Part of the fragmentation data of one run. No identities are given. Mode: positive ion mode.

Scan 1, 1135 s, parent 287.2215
135.0831:8 149.1613:18 159.1312:9 163.1372:14 165.1667:10 175.1281:7 177.0997:29 191.1956:8 201.2490:7 203.1254:19 213.2446:14 215.2316:17 217.2587:21 227.2164:9 231.1901:22 245.2700:10 255.2465:23 269.2225:100

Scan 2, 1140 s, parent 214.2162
85.0045:5 116.1333:4 118.0797:2 130.9070:6 138.0956:3 156.1344:6 158.0524:100 161.1601:11 168.1871:5 179.1507:16 186.2060:3 199.1573:6

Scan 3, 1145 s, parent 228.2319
150.1177:2 151.1801:3 158.0444:3 166.1547:7 168.1120:2 169.2027:3 170.1376:6 172.2079:2 175.2275:12 186.1961:2 191.1888:2 192.1677:19 193.1871:29 200.2580:4 210.1926:51 211.1812:43 212.0098:3 228.2282:100

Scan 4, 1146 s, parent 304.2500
94.0954:2 163.1933:3 165.9707:3 180.2188:4 187.7743:5 230.2772:4 231.8537:3 233.1175:2 248.1585:27 257.2531:3 259.2563:6 272.3073:6 275.3080:3 276.2475:7 286.3323:100 287.1968:35 288.2037:3

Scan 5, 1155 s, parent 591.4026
503.4829:2 531.4456:4 533.4108:100 547.4837:2 559.5280:2 573.4362:11 574.5258:41

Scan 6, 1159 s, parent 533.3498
390.3024:12 391.3400:8 392.4102:27 403.2659:7 421.4720:12 445.4216:8 457.4769:12 459.3647:10 473.3730:19 475.5007:23 477.4544:29 489.3939:9 497.4512:30 498.5794:9 501.4753:9 515.4272:100 516.4413:66 524.9489:7

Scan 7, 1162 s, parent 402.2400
271.2843:6 283.3425:6 314.3578:4 318.2098:100 319.1916:6 339.3224:4 344.3244:7 346.3166:5 357.3811:6 367.3203:6 383.4077:17 384.4259:49 385.2621:37

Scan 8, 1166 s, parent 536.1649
147.0654:3 149.0446:52 167.0551:15 184.0730:8 221.0838:10 223.0630:11 225.0424:4 239.0940:7 281.0507:60 299.0613:100 326.9649:6 341.0173:9 344.9756:22 355.0689:2 359.0279:15 415.0359:48 503.1057:2

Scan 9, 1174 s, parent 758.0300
149.0444:67 167.0548:22 184.0729:24 221.0835:33 223.0630:4 225.0422:33 239.0942:25 281.0502:61 285.0092:17 299.0609:100 326.9644:7 340.0036:20 341.0167:38 344.9759:22 355.0686:37 359.0277:78 415.0356:44 429.0873:12

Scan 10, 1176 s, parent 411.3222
149.1329:7 163.1804:9 205.1946:7 222.1861:5 289.3062:22 299.2654:20 323.3358:8 337.1803:8 351.3776:17 353.3630:6 355.2896:13 367.3825:7 369.3161:7 375.3640:16 379.3690:17 392.4525:8 393.3385:100 394.3303:14

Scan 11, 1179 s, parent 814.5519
255.2298:26 629.6509:14 703.4852:4 797.5704:100 798.2008:3

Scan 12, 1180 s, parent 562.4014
281.3308:12 282.2915:6 450.5103:6 469.0955:5 475.1521:4 476.5265:6 486.3928:4 499.3153:4 502.6107:7 504.4096:8 526.7505:4 527.4659:5 530.4669:6 543.5402:7 544.4395:37 545.4860:61 553.6013:100 554.5621:4

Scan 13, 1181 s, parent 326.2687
95.0855:2 284.2940:58 298.3097:100

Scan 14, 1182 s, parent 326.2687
183.0711:100 267.2419:3 270.3144:2 284.2861:18 290.2936:2 291.2330:5 294.2756:3 298.3179:62 308.2826:26 309.2736:29

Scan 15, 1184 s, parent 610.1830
149.0444:16 167.0549:4 221.0834:24 225.0423:2 239.0940:16 266.9979:4 281.0504:13 285.0089:28 299.0609:22 344.9748:4 355.0687:100 400.9837:11 415.0355:10 418.9940:7 489.0536:2

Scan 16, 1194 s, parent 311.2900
95.0818:12 109.0980:36 111.1021:9 123.0821:27 127.1265:13 137.0929:21 149.1270:12 151.0901:97 165.1447:42 177.1174:11 179.1778:21 191.1408:27 193.1760:10 205.1447:14 233.2028:29 249.2024:13 275.2665:100 293.2608:60

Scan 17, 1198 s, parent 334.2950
83.0463:9 95.0874:6 97.0958:5 109.1393:7 112.9667:29 123.0692:4 130.9992:100 135.1752:4 137.0515:5 149.0354:6 212.2256:7 233.2835:4 238.2558:7 278.3224:7 296.3235:4 299.3110:10 316.2551:44 317.2607:46

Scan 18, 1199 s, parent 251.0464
117.0765:5 123.0609:9 137.1490:5 139.1408:4 149.1833:7 153.1385:2 173.1748:3 175.2279:11 189.2050:2 191.2019:10 192.1281:2 205.1913:5 206.9995:3 209.2374:22 215.2742:6 232.2058:7 233.2454:100 234.2130:3

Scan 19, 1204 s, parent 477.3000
95.0855:2 97.1011:2 102.1275:100 109.1009:4 123.0799:4 123.1163:5 195.1376:3 243.1342:17 307.1075:3 308.1124:11 309.1142:10 357.1478:2 363.1688:4 364.1741:17 365.1765:27 415.3882:2 421.2388:3 459.3826:6

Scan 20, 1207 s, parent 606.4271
184.0305:16 265.2459:43 266.2618:14 267.3033:15 492.5201:31 493.5686:100 494.5533:48 521.3275:10 531.6995:11 532.5444:15 546.3979:13 548.5025:27 550.4077:10 551.3765:27 570.5224:15 588.5147:47 589.4669:49 597.8938:15

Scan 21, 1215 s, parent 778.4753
156.9700:62 229.1312:14 271.0478:84 343.2662:6 385.0577:17 403.2873:5 457.3301:6 459.3488:3 499.4912:3 511.4786:7 573.4249:5 593.6230:8 615.4156:5 687.4899:7 727.9979:5 729.4801:100 760.6210:9 761.6183:21

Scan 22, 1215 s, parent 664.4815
103.0386:14 115.0750:20 133.0856:44 165.0894:7 177.1112:11 184.0727:55 233.1884:11 277.2155:21 309.2776:7 439.1991:8 490.3805:13 495.2639:34 496.2672:100 519.2698:8 551.3191:17 552.3284:86 608.3895:37 646.4908:6

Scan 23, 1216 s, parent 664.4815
309.3762:5 551.3909:4 552.4050:18 590.6284:5 601.4819:4 604.4385:7 605.3779:8 606.5115:71 607.5836:22 608.5016:100 615.4891:5 629.6669:9 632.5826:5 637.6296:6 646.6234:41 647.5315:40 652.8269:6 653.5107:7

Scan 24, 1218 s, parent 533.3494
255.2584:31 378.3333:8 393.4008:10 420.7549:8 421.4180:17 459.3828:8 473.3698:15 474.8815:9 475.5477:28 476.7409:13 477.4403:37 498.4409:8 501.4001:13 514.6943:16 515.4348:100 516.4706:41 524.9954:28 525.7138:8

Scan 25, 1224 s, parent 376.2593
157.1413:4 276.3430:7 292.2917:12 293.3277:28 299.2635:5 302.3513:13 303.2950:6 318.3597:5 320.2807:9 331.2682:6 341.3578:9 344.3588:16 348.3892:8 358.3309:100 359.2526:60

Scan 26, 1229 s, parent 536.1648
147.0654:3 149.0444:52 167.0550:15 221.0835:11 223.0629:10 225.0418:4 239.0941:7 281.0505:58 299.0610:100 326.9651:4 341.0167:7 344.9753:21 355.0692:3 359.0276:16 415.0354:47 503.1049:3

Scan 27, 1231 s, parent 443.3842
255.2296:7 265.1973:20 281.2296:8 299.1785:10 300.2223:12 313.2798:6 369.2798:9 383.3841:20 385.2692:16 387.2715:17 397.4746:7 398.4230:6 407.4028:9 408.3442:6 411.3005:12 425.3230:100 426.3181:28 434.8602:8

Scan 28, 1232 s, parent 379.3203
95.0854:28 97.1010:16 109.1010:100 111.0438:27 111.1166:26 121.1008:19 123.1165:54 135.1164:28 137.0957:17 137.1320:33 149.1320:34 151.1476:44 163.1477:21 191.1788:21 233.2254:36 343.2986:29 361.3089:69 379.3163:90

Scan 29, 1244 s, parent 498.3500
104.1067:49 105.1100:15 106.1105:3 184.0726:100 185.0760:38 186.0769:31 315.2818:2 442.2178:9 480.3336:11

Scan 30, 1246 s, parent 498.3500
104.0701:5 184.0051:22 184.9838:9 186.0529:5 441.3488:2 478.3632:5 479.4026:42 480.3639:100 481.3356:3

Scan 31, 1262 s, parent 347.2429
189.2404:3 191.1649:4 193.0445:7 221.1242:4 225.2388:9 235.1247:19 249.2845:3 263.2421:4 273.2377:2 289.1355:4 291.1585:100 292.1786:3 301.3533:3 305.3776:3 315.3725:3 319.3350:4 329.2809:68 330.3751:10

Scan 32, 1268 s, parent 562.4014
231.2253:19 392.2221:14 432.3474:11 450.5204:20 454.5354:13 499.2724:26 502.5111:16 503.4184:24 504.5107:15 517.5403:13 518.4438:15 527.5079:23 530.4451:15 543.8337:34 544.6848:100 545.4864:63 550.7753:26 553.3087:12

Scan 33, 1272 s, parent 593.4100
365.3099:2 461.4982:3 463.4698:2 465.3098:3 475.3524:2 519.4587:3 533.5146:12 534.5425:22 535.4281:100 537.1589:4 550.4875:2 557.4857:3 558.5688:2 561.5956:5 575.5975:25 576.5266:14 584.9967:33 585.5997:3

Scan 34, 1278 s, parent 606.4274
184.1636:13 265.3097:49 266.3179:14 267.2662:17 466.5309:12 493.5108:35 494.5325:48 506.7377:12 511.9669:13 546.7452:15 548.5149:34 551.3929:25 571.4813:11 574.5023:21 588.5151:100 589.5139:52 594.9478:39 598.0075:24

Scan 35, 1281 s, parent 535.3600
255.1714:4 329.1859:3 403.3941:3 423.3945:4 461.4078:3 475.3393:93 476.2987:10 477.3482:13 479.3245:3 489.4872:6 491.4057:4 499.5877:3 500.4201:5 503.4674:3 516.6578:5 517.5129:32 518.3566:12 535.3549:100

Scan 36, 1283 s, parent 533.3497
122.9358:5 130.1344:5 181.8178:5 186.0976:5 248.2371:7 255.2309:100 368.0161:6 421.1752:31 477.2358:8

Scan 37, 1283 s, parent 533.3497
255.2191:100 392.3824:11 421.3696:12 435.2520:7 457.3844:6 458.3804:6 459.4265:9 473.5475:11 474.4557:5 475.4623:7 477.3227:45 489.3074:5 497.4858:11 501.4337:6 514.4464:5 515.4964:68 516.4117:28 524.7003:22

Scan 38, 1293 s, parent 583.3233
341.3468:22 442.5208:3 498.4304:6 522.5035:2 523.4429:3 524.6061:2 525.5217:4 527.3005:5 551.5811:3 564.5202:5 565.4221:100 566.4201:7 571.8740:2

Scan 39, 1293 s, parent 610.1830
149.0444:17 167.0549:5 184.0728:5 221.0835:25 225.0419:2 239.0940:16 266.9983:3 281.0503:12 285.0089:25 299.0609:22 344.9752:5 355.0687:100 400.9835:11 415.0352:10 418.9942:7 489.0531:2

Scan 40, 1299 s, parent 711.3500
103.0384:2 133.0857:2 184.0726:5 255.2311:7 283.2623:4 369.1799:7 443.2375:6 597.2351:8 653.2977:100 678.4064:27 711.3416:70

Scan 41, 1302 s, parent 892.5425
229.0544:22 271.0089:100 283.1719:6 343.1846:7 384.9467:25 457.3046:15 499.4066:7 544.4782:6 571.3739:8 613.3615:6 679.4707:41 687.4302:6 707.7848:5 801.6370:7 842.5045:6 843.5511:34 874.7854:6 875.7919:7

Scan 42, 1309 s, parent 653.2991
369.1735:19 541.2950:3 597.3099:100 635.5157:2

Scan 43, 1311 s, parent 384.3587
227.1579:30 241.2393:4 255.1775:5 310.3257:5 324.3750:9 325.2988:3 326.3478:10 328.2856:3 329.2464:3 338.3470:4 339.2825:4 340.4209:3 342.3619:3 348.3209:16 349.3190:11 354.4008:4 366.3871:100 367.3092:79

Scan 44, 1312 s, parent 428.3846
185.2323:8 269.2881:16 270.2527:17 285.1611:82 311.3738:7 315.3090:9 316.2686:16 318.9288:100 341.0417:55 351.3195:6 365.3654:8 383.3073:23 384.3055:8 392.3735:11 393.3741:14 396.2835:9 410.3674:62 411.3070:82

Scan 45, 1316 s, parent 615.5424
364.3358:3 460.5235:6 476.5028:34 502.6021:12 503.5214:100 504.4036:2 607.1180:2

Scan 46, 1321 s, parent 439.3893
197.0817:5 251.2661:4 291.2914:4 317.2500:8 327.0564:8 337.3488:6 351.3916:23 365.3312:5 379.3552:16 381.2889:10 383.2334:33 393.4556:5 395.4305:6 403.3645:11 407.3788:8 411.3967:5 421.3618:100 422.3542:30

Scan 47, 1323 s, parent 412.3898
254.2353:5 269.1440:23 289.2396:5 290.2549:8 305.1827:4 324.3748:3 340.2826:3 348.3394:55 349.3766:32 354.3841:6 356.2060:7 366.3364:12 367.3889:6 377.3918:11 380.3971:5 393.4121:7 394.3973:77 395.3423:100

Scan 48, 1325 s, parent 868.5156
202.0663:7 216.1202:37 298.1949:31 324.2287:13 371.2348:99 416.2659:7 453.3394:100 499.3279:91 538.4487:6 571.4491:26 581.4517:47 654.4902:90 683.7472:15 699.6088:9 736.5833:20 821.6340:44 850.6541:7 851.6245:7

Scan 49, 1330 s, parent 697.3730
103.0387:8 120.9660:2 133.0853:2 171.0779:3 235.1236:4 255.2310:16 256.2346:12 269.2460:6 270.2513:2 369.1810:39 377.0893:2 387.1943:3 433.1517:9 577.5101:4 583.2562:15 611.3241:58 621.3102:3 639.3184:100

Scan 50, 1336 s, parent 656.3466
103.0388:28 123.1172:2 133.0856:11 177.1114:3 199.1316:4 255.2310:100 269.2467:62 325.1755:2 473.3182:2 527.3646:4 600.2527:6 611.4182:3

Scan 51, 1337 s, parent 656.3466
255.2027:40 269.3011:12 371.3171:2 457.3578:3 541.5361:2 572.3362:3 581.2365:10 593.4388:2 596.4731:3 597.4659:3 598.4414:3 599.5213:2 600.2806:13 611.5522:7 621.6115:3 638.4454:15 639.4772:100

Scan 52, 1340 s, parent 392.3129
164.1062:3 192.1397:4 220.1938:11 221.2018:17 222.2259:8 233.2517:4 236.1812:2 238.2084:6 250.2267:39 261.1840:6 262.2028:69 264.2554:5 276.2448:8 280.2826:3 290.3327:4 347.3854:11 374.3817:100 375.3344:10

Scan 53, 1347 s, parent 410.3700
224.2809:8 278.3146:6 279.2246:11 280.2920:22 298.3604:6 309.3397:7 336.4066:6 350.3754:8 351.2638:10 352.3813:99 353.2960:9 364.3830:11 365.4040:7 369.1306:17 375.3719:11 392.3880:100 393.3395:53 395.4589:9

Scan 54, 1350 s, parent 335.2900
109.1284:6 123.0584:7 137.1112:7 151.1229:8 165.1970:8 179.1965:8 193.1954:8 207.2097:7 209.1626:8 237.1937:8 251.2590:9 265.2168:9 279.3255:10 289.3508:8 299.3306:18 307.3649:7 317.3401:100 318.2744:9

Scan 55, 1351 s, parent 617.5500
364.3951:2 365.3677:2 374.4142:2 461.5252:4 462.5288:8 463.5434:3 476.4644:5 477.4697:23 478.4507:25 503.4869:14 504.4734:73 505.4790:100 532.4078:3 559.5206:3 561.1020:3 599.5624:7 600.4854:4

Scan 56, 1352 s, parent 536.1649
116.1065:5 147.0653:2 149.0442:49 167.0546:15 221.0832:10 223.0628:11 225.0416:4 227.1992:2 239.0934:6 281.0500:59 299.0606:100 326.9639:4 341.0162:9 344.9750:20 359.0274:15 415.0349:45 476.8660:2 503.1052:3

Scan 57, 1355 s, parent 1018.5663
265.3096:11 549.6021:10 657.2074:6 777.6100:33 817.0348:10 833.7521:31 918.5942:7 933.6309:7 944.7662:13 957.8718:9 959.0337:6 976.6560:7 981.7365:11 982.8314:18 983.8110:7 987.0106:6 1000.5964:16 1001.8468:100

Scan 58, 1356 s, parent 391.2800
71.0835:7 113.0928:16 123.0890:6 148.9979:52 167.0055:17 191.2272:5 247.2234:3 261.0725:18 279.1573:100 289.2897:3 335.3327:4 345.2701:4 349.3943:3 359.3530:3 363.4247:3 372.6926:3 373.3601:70 374.3018:6

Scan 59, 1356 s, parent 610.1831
149.0443:16 167.0550:4 221.0834:25 225.0419:3 239.0939:15 266.9979:4 281.0503:12 285.0087:27 299.0609:20 344.9753:4 355.0686:100 400.9834:11 415.0352:10 418.9938:7 489.0535:2 526.3621:6

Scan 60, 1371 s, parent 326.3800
298.3098:46 326.3771:100

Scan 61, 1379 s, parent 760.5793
183.9801:27 281.0198:12 282.0355:7 283.0286:9 285.2670:4 309.2242:3 429.1053:5 430.1061:3 431.2243:8 501.4862:4 503.1474:7 504.1403:7 505.1718:17 547.3661:11 575.6394:10 742.8579:13 743.6501:100 744.5620:3

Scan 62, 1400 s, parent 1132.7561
99.0438:5 111.0437:2 133.0853:13 155.0694:2 171.1372:32 199.1686:10 227.1997:31 309.2775:100

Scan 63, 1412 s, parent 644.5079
377.3546:5 459.3665:2 489.4650:13 490.4868:7 532.4999:100 533.6296:3 626.7113:5 627.5859:6

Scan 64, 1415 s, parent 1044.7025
309.3009:38 353.3448:3 719.5945:3 939.8450:2 1027.1969:13 1027.8512:100

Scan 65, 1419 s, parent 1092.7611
309.2977:50 353.3216:9 397.4059:3 441.3983:7 485.2960:6 529.4215:3 573.4177:3 617.4797:3 661.5170:2 705.5715:2 749.6029:3 767.6793:4 987.7578:3 1074.9532:8 1075.8926:100

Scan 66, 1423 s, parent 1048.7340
309.2950:42 353.3275:6 441.4102:7 485.5235:2 723.5594:4 943.8661:3 987.9813:3 1031.8446:100

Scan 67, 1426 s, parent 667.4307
517.4880:13 537.4539:18 579.5342:25 591.4055:28 593.5154:15 604.4678:10 606.8658:13 607.5554:29 609.6420:100 611.2112:13 621.5966:10 623.5006:14 632.5810:45 635.6370:21 649.4719:87 650.4264:47 652.6694:15 659.1386:14

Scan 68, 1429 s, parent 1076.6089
283.2046:100 297.3102:9 415.4113:4 503.5271:4 547.8323:3 587.4847:3 613.4878:3 639.5339:3 745.6874:3 792.5573:4 877.6748:9 989.8401:4 1015.8319:3 1018.9102:3 1041.8159:5 1058.8081:13 1059.7806:68 1060.5449:3

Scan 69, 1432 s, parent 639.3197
369.2430:11 433.2267:4 583.3606:28 611.4232:100 612.2227:4 621.3848:5

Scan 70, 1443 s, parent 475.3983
140.1066:3 209.1501:14 289.0618:1 291.2284:3 307.0723:1 321.2754:24 345.1245:2 347.2909:1 348.2500:1 363.1315:1 363.2730:45 401.1862:1 403.3533:5 404.3120:1 460.3748:8 475.3974:100

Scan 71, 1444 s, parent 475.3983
209.2407:4 321.3341:26 363.3436:100 364.3549:4 403.4356:9 419.2925:30 457.4036:6 460.4570:21

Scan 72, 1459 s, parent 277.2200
135.0504:17 137.1367:11 146.1316:43 147.0616:11 149.1028:21 151.0897:47 165.1053:46 177.1938:10 179.1865:8 193.2487:18 203.1489:29 217.2216:9 219.1917:8 221.2285:20 231.2715:10 235.2394:11 259.2116:100 260.1960:14

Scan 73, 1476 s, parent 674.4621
183.9788:4 527.4362:4 545.3051:51 583.4224:13 599.7769:3 601.3351:100 602.0731:4 616.5624:5 639.4883:25 655.7754:5 656.8224:27 657.5010:58 665.5865:5

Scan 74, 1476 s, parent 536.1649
104.1067:4 147.0649:3 149.0443:51 167.0548:14 184.0726:9 221.0833:10 223.0627:10 225.0421:4 239.0939:6 281.0502:59 299.0608:100 326.9644:5 341.0166:9 344.9750:22 355.0685:3 359.0272:16 415.0351:45 503.1062:3

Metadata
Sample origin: Homo sapiens
MS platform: LTQ Orbitrap Velos
Method: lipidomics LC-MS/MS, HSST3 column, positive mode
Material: primary lung fibroblasts
Time: 24 h
Treatment: icMERS-CoV infection
Project: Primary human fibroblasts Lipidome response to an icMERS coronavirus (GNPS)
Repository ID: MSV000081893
